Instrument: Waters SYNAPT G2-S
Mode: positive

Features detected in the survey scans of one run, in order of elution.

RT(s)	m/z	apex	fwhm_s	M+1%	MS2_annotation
250	560.309	1.6e5	30	24
250	592.209	1.5e5	30	26
250	582.294	1.4e5	21	27
250	576.235	1.0e5	30	27
250	546.351	9.5e4	21	26
250	566.321	4.3e4	21	28
250	487.279	8.8e3	21	25
250	503.253	7.5e3	21	28
253	538.279	4.3e4	131	30
253	227.141	1.1e4	26	15
253	580.279	1.1e4	30	28
258	302.196	1.1e4	30	22
262	319.242	1.8e4	30	-
262	465.269	9.3e3	26	-
267	652.336	3.4e4	21	34
271	137.046	2.7e6	29	5
271	119.036	7.2e4	24	5
271	110.035	5.9e4	24	5
271	120.020	8.6e3	29	-
271	159.028	7.3e3	29	-
274	235.014	8.4e3	29	-
279	634.255	6.2e4	29	33
279	618.280	2.6e4	24	34
288	332.331	6.7e4	260	22
291	304.300	3.4e4	319	23
291	213.124	8.9e3	21	-
296	758.220	1.6e4	108	-
300	240.102	3.4e5	24	14
304	373.273	1.4e4	21	27
304	332.243	8.2e3	26	24
308	596.299	4.1e4	33	32
308	225.124	3.5e4	21	13
308	166.073	2.3e4	21	9
308	243.134	2.3e4	21	15
308	160.076	2.2e4	21	-
308	136.062	1.5e4	29	-
308	268.104	1.3e4	29	15
308	207.113	1.2e4	17	-
308	758.567	9.7e3	33	-
308	552.308	8.5e3	33	35
308	165.103	7.4e3	21	-
312	377.145	7.9e4	17	18
312	415.101	1.6e4	26	19
312	240.232	1.3e4	67	-
312	260.185	7.8e3	38	18
312	226.180	7.7e3	29	-
317	517.214	9.2e3	22	27
321	534.295	9.2e4	17	24
321	570.282	3.0e4	17	31
321	558.294	2.7e4	17	27
321	562.325	1.6e4	12	23
321	560.309	1.6e4	12	32
321	832.238	1.1e4	92	80
321	606.294	9.9e3	21	-
321	582.295	9.2e3	26	-
321	552.271	6.8e3	21	28
326	634.254	1.7e4	16	36
326	526.312	1.5e4	21	27
326	759.220	1.2e4	105	-
326	126.067	8.1e3	16	-
326	618.279	7.9e3	21	-
326	508.302	7.3e3	21	27
329	316.212	2.1e4	24	18
329	546.282	1.5e4	21	34
329	208.170	8.7e3	112	-
341	341.305	1.2e5	24	22
341	603.292	9.0e4	21	28
341	583.323	7.5e4	21	29
341	565.313	6.7e4	21	27
341	639.289	3.5e4	24	25
341	659.257	2.4e4	21	33
341	361.273	2.4e4	29	23
341	623.315	1.9e4	24	30
341	621.302	1.6e4	24	28
341	643.284	1.2e4	21	29
341	585.282	8.9e3	29	26
341	661.269	8.7e3	24	-
341	269.227	7.4e3	24	20
346	339.289	1.3e4	22	20
346	581.307	9.3e3	22	34
346	563.297	7.3e3	22	49
350	160.134	5.7e4	17	9
350	101.060	2.1e4	17	-
355	355.263	4.1e4	29	24
355	313.274	3.0e4	25	20
355	207.113	1.7e4	24	13
355	555.291	1.6e4	20	26
355	537.281	1.5e4	16	-
355	313.085	1.3e4	21	15
355	155.082	1.2e4	16	-
355	208.043	1.2e4	21	-
355	611.257	1.1e4	20	26
355	187.097	9.9e3	24	11
355	351.040	7.1e3	25	-
358	246.170	9.9e4	24	13
358	304.211	1.3e4	34	17
367	338.189	1.4e4	25	23
367	382.179	1.2e4	25	23
367	302.196	7.8e3	20	16
370	290.160	8.9e4	22	13
370	173.129	1.3e4	29	-
370	187.108	7.9e3	12	-
375	546.281	2.4e4	17	30
375	570.282	2.4e4	17	34	C28H45NO9P+
375	526.312	2.1e4	17	27
375	508.302	9.3e3	17	-
379	137.046	2.6e6	17	5
379	307.044	1.3e6	17	10
379	291.070	2.7e5	17	10	C10H12N4O5 [M+Na]+
379	559.150	1.3e5	17	21	C20H24N8NaO10+
379	159.028	8.3e4	20	5
379	603.292	7.0e4	17	27
379	341.305	6.7e4	24	22
379	119.036	6.2e4	20	5
379	175.002	6.2e4	17	-
379	110.035	5.2e4	20	-
379	583.323	4.9e4	20	27
379	565.312	3.8e4	20	27
379	639.288	1.9e4	25	27
379	361.273	1.7e4	25	26
379	659.257	1.6e4	20	31
379	623.315	1.4e4	20	29
379	643.286	1.3e4	25	28
379	621.302	1.3e4	20	32
379	661.268	7.4e3	20	32
379	585.282	7.0e3	20	35
379	120.020	6.8e3	20	-
384	329.026	1.0e4	25	9
384	269.088	9.1e3	20	-
384	339.289	7.3e3	20	22
387	313.274	3.4e4	17	21
387	555.292	1.8e4	17	29
387	537.281	1.7e4	17	32
387	611.257	1.2e4	17	-
387	344.999	9.4e3	29	12
387	595.283	6.8e3	20	-
391	305.160	9.1e3	16	-
396	232.155	9.4e4	21	11
396	173.081	1.0e4	21	-
396	288.180	7.4e3	21	-
399	103.055	4.0e4	17	9
399	536.242	7.4e3	12	30
399	337.252	7.2e3	17	-
404	120.081	3.1e5	17	8
404	382.179	2.7e5	24	18
404	338.190	1.4e5	21	17
404	462.266	8.0e4	22	26
404	179.068	3.5e4	17	8
404	185.098	3.0e4	21	13
404	480.277	1.5e4	25	34
404	166.087	1.0e4	17	-
408	150.078	1.0e4	12	-
408	155.082	8.4e3	17	-
408	282.119	7.7e3	12	13
408	210.124	7.0e3	12	-
413	188.071	1.9e5	16	11
413	146.061	1.1e5	16	9
413	118.066	3.8e4	24	10
413	144.081	3.5e4	16	10
413	104.108	2.1e4	16	-
413	170.060	1.4e4	16	-
413	159.092	1.2e4	16	-
413	785.395	9.0e3	25	37
413	132.081	7.1e3	16	-
416	158.118	1.3e6	12	7
420	307.044	6.0e5	16	10
420	196.074	2.1e5	16	7
420	420.135	1.8e5	29	18
420	153.041	1.2e5	16	5
420	180.100	4.6e4	16	-
420	404.161	3.8e4	29	18
420	136.015	3.4e4	16	-
420	175.002	3.0e4	16	-
420	360.077	1.5e4	16	-
420	278.132	1.2e4	16	25
420	333.067	9.5e3	24	22
420	282.050	8.1e3	24	-
425	246.182	8.4e5	17	11
425	100.076	2.4e4	17	-
425	266.161	2.4e4	17	-
425	228.953	2.1e4	17	-
425	260.053	1.2e4	13	-
425	249.135	1.1e4	21	13
425	230.070	7.7e3	29	-
428	244.079	8.6e4	13	8
428	167.082	5.7e4	12	9
428	138.055	2.3e4	12	7
428	276.181	2.2e4	17	-
428	155.082	1.8e4	17	-
428	284.137	1.7e4	21	8
428	125.071	1.2e4	12	-
428	430.316	8.9e3	17	26
428	593.331	7.9e3	22	-
433	132.102	7.7e3	29	-
437	144.103	1.1e6	13	6
437	182.058	2.4e5	13	7
437	166.084	1.0e5	13	-
437	198.160	7.3e3	17	-
442	152.057	2.8e5	12	-
442	322.054	7.7e4	12	11
